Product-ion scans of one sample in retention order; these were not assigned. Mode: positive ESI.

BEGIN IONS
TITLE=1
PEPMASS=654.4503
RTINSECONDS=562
157.127 16
633.926 10
654.452 999
END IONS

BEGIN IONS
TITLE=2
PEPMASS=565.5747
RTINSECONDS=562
281.301 138
282.285 976
283.287 191
284.286 40
299.311 221
300.314 56
309.329 113
310.316 999
311.320 223
312.326 41
327.343 235
328.349 50
563.383 40
565.573 103
END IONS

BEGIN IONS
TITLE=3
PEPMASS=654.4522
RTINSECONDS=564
633.423 8
654.452 999
END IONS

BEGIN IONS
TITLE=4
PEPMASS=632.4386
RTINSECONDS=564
115.078 6
157.124 8
611.416 7
611.916 9
629.420 11
629.749 13
630.088 13
630.430 7
632.438 999
END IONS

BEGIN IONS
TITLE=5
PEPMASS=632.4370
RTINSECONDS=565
157.124 9
611.414 8
629.412 7
632.437 999
END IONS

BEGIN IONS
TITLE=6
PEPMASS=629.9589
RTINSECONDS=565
99.083 388
115.079 126
117.095 109
157.125 999
158.130 181
175.136 138
215.168 147
295.189 109
353.237 137
371.244 137
411.277 97
585.411 120
611.410 616
611.917 287
626.433 160
626.940 591
627.439 239
END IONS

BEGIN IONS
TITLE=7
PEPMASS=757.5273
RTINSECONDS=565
117.094 14
175.137 10
186.128 13
215.148 6
233.179 11
291.220 5
757.526 999
END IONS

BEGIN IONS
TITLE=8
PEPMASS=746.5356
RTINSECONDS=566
115.079 177
117.094 999
157.121 220
175.136 695
186.127 234
233.178 428
234.183 139
255.158 159
291.223 144
371.247 179
389.257 278
429.292 162
447.303 134
487.326 194
632.435 144
632.935 133
738.519 133
743.507 137
END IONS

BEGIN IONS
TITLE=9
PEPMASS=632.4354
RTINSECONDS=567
157.124 8
611.412 10
611.913 7
632.435 999
END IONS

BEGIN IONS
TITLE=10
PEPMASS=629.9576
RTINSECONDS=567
99.084 114
115.077 179
157.125 999
177.122 325
215.167 290
371.244 193
372.246 127
429.291 140
545.374 111
611.413 877
611.911 453
612.418 205
626.434 123
626.932 153
END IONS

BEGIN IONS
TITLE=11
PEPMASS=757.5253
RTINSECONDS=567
117.094 10
175.134 10
186.127 9
757.526 999
END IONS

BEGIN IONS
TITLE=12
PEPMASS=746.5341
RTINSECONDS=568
117.094 999
175.135 737
186.124 240
233.178 302
291.221 174
313.201 182
371.250 153
389.252 244
429.289 146
447.298 198
487.324 124
505.341 169
545.374 136
563.378 197
621.426 213
632.439 176
679.470 153
737.508 165
END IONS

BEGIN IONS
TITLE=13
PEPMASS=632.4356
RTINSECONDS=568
157.125 8
611.412 12
611.911 6
632.436 999
END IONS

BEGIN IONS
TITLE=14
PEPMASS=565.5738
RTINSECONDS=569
281.299 124
282.283 923
283.287 191
299.310 252
300.313 46
309.332 122
310.314 999
311.319 170
312.319 35
327.341 253
328.345 47
563.383 41
565.574 62
END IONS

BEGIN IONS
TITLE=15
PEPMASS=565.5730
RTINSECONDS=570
281.299 187
282.284 999
283.286 219
299.309 249
300.313 40
309.331 150
310.315 956
311.318 244
312.323 21
327.342 199
328.347 62
563.377 21
565.573 84
END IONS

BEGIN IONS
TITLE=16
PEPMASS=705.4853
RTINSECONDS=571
101.062 15
157.123 29
632.432 37
705.483 999
END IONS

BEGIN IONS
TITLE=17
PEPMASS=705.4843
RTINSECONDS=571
101.061 21
115.079 24
157.123 21
705.481 999
END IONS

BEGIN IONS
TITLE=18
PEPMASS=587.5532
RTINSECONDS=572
558.017 30
585.389 110
585.723 77
587.555 999
END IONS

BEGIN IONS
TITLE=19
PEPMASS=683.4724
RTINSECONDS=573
117.094 15
371.243 13
683.469 999
END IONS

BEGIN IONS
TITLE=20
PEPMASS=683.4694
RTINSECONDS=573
157.124 13
683.469 999
END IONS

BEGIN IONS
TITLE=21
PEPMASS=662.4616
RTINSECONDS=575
115.080 16
157.125 32
429.275 16
640.929 18
660.941 20
662.460 999
END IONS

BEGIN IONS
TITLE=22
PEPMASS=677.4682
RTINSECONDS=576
99.082 68
677.472 999
END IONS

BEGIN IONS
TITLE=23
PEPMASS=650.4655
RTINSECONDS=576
81.034 80
99.083 268
115.079 132
157.124 999
158.130 90
215.167 188
295.191 181
313.203 85
353.235 118
371.246 295
411.277 95
429.286 225
469.326 84
487.330 176
545.370 78
585.402 78
603.414 76
648.762 82
END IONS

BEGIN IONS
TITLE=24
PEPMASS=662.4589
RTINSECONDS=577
157.125 38
640.434 20
640.932 24
662.459 999
END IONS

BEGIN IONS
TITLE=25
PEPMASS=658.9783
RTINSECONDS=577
99.083 307
115.079 153
157.125 999
175.135 156
177.119 246
215.169 205
313.201 112
371.245 144
429.289 286
487.329 165
640.432 598
640.935 468
655.457 534
655.955 697
656.457 478
656.958 178
END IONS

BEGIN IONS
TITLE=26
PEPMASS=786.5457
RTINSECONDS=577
99.084 8
117.093 14
175.138 10
215.139 7
371.246 7
661.963 7
786.545 999
END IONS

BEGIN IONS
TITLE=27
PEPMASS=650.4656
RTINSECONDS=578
81.034 83
99.083 249
115.077 171
117.094 94
157.125 999
158.128 97
177.121 84
215.167 247
295.190 120
353.235 168
371.243 192
411.276 99
429.287 250
430.291 79
469.319 96
487.331 112
527.363 98
545.370 86
END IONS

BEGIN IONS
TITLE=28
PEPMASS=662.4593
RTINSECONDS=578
157.124 22
640.434 26
662.459 999
END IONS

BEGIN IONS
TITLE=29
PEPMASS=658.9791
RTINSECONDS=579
99.084 295
157.125 999
177.124 99
206.143 171
215.170 174
295.191 107
353.232 112
371.244 155
429.286 171
487.325 95
640.434 636
640.931 310
641.441 153
655.453 218
655.953 257
END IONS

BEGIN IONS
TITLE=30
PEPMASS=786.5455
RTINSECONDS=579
117.092 8
175.135 10
186.126 8
233.177 7
389.258 7
661.462 6
786.546 999
END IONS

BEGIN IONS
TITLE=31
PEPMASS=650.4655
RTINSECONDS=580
81.034 99
99.083 270
115.078 147
157.124 999
158.127 107
177.121 76
215.167 204
295.192 147
313.201 68
353.234 148
371.244 251
411.275 102
429.286 270
469.318 87
487.330 127
527.363 90
545.375 77
585.405 83
END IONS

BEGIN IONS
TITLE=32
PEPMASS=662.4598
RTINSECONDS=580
157.125 18
640.434 25
640.937 19
662.460 999
END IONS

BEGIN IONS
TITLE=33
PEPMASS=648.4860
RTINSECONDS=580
99.083 234
115.078 167
117.094 82
157.124 999
158.127 82
215.166 203
295.190 135
353.234 175
371.244 249
411.276 80
429.287 287
469.318 105
487.329 171
527.360 89
545.371 93
585.405 81
603.415 63
643.447 74
END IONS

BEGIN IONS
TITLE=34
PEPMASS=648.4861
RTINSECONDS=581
99.082 215
115.076 145
117.094 69
157.125 999
158.128 53
215.167 138
233.179 63
295.191 101
313.201 58
353.235 185
371.244 202
411.274 102
429.288 249
469.324 56
487.330 134
527.363 66
585.406 70
643.446 57
END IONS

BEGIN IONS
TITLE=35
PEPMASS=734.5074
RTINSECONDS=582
157.123 26
661.459 34
661.958 28
662.463 16
662.967 22
731.823 28
734.503 999
END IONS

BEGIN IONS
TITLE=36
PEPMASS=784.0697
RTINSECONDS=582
99.085 351
117.091 405
175.134 999
186.128 446
371.245 266
389.252 243
447.300 576
563.374 294
621.431 256
661.455 354
780.509 433
780.866 487
781.520 332
END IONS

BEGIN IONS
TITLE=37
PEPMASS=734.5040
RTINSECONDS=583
661.453 34
731.491 50
731.831 74
732.165 47
734.504 999
END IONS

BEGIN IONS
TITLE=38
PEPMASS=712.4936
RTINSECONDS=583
157.127 28
712.490 999
END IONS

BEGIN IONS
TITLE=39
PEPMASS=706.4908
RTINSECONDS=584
703.468 49
706.490 999
END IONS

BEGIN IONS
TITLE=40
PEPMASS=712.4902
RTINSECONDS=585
712.150 25
712.491 999
712.818 51
END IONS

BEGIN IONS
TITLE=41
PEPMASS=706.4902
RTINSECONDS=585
703.807 34
706.490 999
END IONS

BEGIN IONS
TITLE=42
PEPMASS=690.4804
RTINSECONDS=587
99.082 9
157.128 23
175.139 11
669.453 11
687.454 9
688.457 12
690.476 999
END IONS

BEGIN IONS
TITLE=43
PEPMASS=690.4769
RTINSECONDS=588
157.125 21
690.477 999
END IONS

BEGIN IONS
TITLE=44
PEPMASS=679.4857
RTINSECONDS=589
99.082 266
115.078 169
117.093 104
157.124 999
158.126 121
215.167 196
233.176 100
255.160 99
295.191 107
353.233 72
371.243 185
411.276 79
429.286 177
430.288 69
469.316 71
487.325 123
527.360 111
545.372 84
END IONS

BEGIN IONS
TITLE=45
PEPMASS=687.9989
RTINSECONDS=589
99.083 588
115.078 272
157.124 999
177.117 183
206.143 264
215.168 249
295.190 180
371.238 132
411.272 160
429.286 218
487.330 114
669.451 477
669.955 257
679.472 141
684.472 987
684.977 559
685.484 493
END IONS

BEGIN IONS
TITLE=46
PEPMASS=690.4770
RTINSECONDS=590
157.125 12
690.478 999
END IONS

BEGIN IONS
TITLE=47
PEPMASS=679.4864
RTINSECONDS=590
99.083 246
115.078 142
117.094 84
157.124 999
158.127 105
175.135 51
206.143 70
215.167 194
233.177 71
295.193 128
353.235 119
371.246 184
411.273 85
429.286 203
469.319 92
487.327 103
527.365 74
545.368 70
END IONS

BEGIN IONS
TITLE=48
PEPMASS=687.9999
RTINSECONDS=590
99.082 302
157.125 999
158.129 107
177.120 169
206.144 179
215.165 236
295.190 115
353.234 111
371.241 249
411.273 157
429.289 232
669.448 409
669.949 349
670.453 200
684.478 250
684.981 365
685.487 119
END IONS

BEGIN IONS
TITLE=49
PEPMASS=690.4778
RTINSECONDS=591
99.083 5
157.125 10
669.454 8
690.477 999
END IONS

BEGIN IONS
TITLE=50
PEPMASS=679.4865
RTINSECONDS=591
99.083 244
115.078 137
117.093 72
157.125 999
158.130 94
177.119 77
215.167 237
233.177 61
295.190 104
353.233 106
371.247 219
372.247 61
411.276 89
429.288 247
469.318 73
487.329 126
545.372 80
585.404 79
END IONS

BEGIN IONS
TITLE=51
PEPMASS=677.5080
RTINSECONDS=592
81.034 94
99.083 280
115.077 130
117.092 93
157.125 999
158.129 82
177.121 78
215.167 205
255.163 76
295.192 127
353.233 159
371.246 240
411.277 79
429.290 242
469.320 94
487.331 121
545.375 84
603.416 72
END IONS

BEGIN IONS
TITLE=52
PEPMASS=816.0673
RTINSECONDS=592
117.093 14
175.137 13
690.475 15
691.486 10
814.219 25
814.552 50
816.070 999
END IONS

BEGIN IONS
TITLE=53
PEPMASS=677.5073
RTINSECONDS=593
81.034 103
99.083 311
115.077 112
157.125 999
158.128 54
175.135 55
177.121 61
215.167 157
295.191 130
353.234 136
371.243 193
411.276 69
429.286 208
469.317 58
487.330 148
527.360 68
545.372 69
603.413 62
END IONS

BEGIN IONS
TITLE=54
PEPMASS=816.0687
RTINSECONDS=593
117.075 9
117.094 14
157.105 11
175.135 12
233.177 11
690.485 14
690.979 19
814.218 24
814.552 60
816.069 999
END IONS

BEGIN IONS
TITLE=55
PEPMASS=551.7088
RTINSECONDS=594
550.634 999
551.375 509
551.637 339
551.709 375
552.042 280
END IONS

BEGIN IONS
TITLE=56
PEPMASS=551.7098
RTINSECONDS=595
174.073 141
551.711 999
END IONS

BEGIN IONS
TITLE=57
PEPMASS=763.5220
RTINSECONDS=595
690.483 70
761.472 39
763.523 999
END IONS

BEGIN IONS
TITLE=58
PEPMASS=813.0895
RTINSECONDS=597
115.078 799
186.132 663
447.301 727
679.468 639
810.502 999
END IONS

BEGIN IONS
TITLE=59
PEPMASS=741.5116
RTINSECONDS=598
157.122 21
741.511 999
END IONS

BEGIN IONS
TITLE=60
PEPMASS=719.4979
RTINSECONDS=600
99.084 9
157.125 15
371.244 8
716.810 15
717.146 29
717.493 32
717.815 14
719.498 999
END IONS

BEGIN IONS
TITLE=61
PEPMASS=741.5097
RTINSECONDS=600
741.511 999
741.828 18
END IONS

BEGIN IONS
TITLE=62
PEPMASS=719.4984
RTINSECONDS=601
99.085 7
115.077 7
157.125 19
716.816 7
717.490 8
717.808 7
719.498 999
END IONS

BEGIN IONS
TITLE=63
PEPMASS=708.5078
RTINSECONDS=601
81.034 111
99.083 191
115.077 150
117.092 101
157.125 999
158.128 149
175.135 79
177.122 176
215.166 190
216.168 71
295.189 170
353.236 78
371.247 271
411.273 82
429.287 237
469.322 86
487.328 152
488.333 82
END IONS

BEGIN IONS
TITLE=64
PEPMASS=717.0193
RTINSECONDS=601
99.084 440
157.126 999
159.142 208
177.121 372
206.143 182
215.165 416
371.242 228
698.476 512
713.500 358
713.998 625
714.497 591
714.993 158
END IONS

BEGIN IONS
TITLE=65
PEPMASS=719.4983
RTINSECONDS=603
157.125 16
717.156 5
719.498 999
END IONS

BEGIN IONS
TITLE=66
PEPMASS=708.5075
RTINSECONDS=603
99.082 258
115.077 132
157.124 999
158.128 82
177.122 96
206.143 63
215.167 199
273.210 64
295.192 98
353.235 120
371.244 179
411.273 70
429.290 280
430.294 87
469.318 95
487.330 139
545.369 71
585.402 63
END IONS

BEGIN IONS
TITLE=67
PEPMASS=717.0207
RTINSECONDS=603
99.082 196
115.075 155
117.093 172
157.124 999
177.123 325
206.142 245
215.166 300
235.163 130
295.194 130
371.242 261
429.282 178
430.284 136
469.319 199
698.481 299
698.982 134
713.505 267
713.992 401
714.501 265
END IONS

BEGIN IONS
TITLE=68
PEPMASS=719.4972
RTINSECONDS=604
157.125 12
719.498 999
END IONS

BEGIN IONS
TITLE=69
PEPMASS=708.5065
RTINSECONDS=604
99.083 239
115.077 142
117.094 94
157.125 999
158.128 144
177.122 110
215.167 209
273.209 66
295.192 94
353.233 132
371.244 228
411.278 98
429.291 256
487.326 127
527.362 65
545.371 62
585.407 83
603.412 65
END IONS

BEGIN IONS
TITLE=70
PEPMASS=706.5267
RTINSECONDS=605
81.033 91
81.074 71
99.083 257
115.077 154
117.093 81
157.124 999
158.127 89
177.118 68
215.166 185
233.178 82
353.234 135
371.243 279
411.276 105
429.288 200
469.315 69
487.331 133
545.368 90
585.401 85
END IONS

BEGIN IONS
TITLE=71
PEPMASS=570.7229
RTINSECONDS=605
570.724 999
571.057 956
END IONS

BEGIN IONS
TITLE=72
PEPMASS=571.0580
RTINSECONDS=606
174.075 45
571.057 999
END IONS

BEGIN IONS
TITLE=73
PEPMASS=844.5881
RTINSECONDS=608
117.093 29
844.587 999
END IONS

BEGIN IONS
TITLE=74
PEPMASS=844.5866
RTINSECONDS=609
117.094 23
157.106 25
844.586 999
END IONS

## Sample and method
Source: Mus musculus
Instrument: impact
This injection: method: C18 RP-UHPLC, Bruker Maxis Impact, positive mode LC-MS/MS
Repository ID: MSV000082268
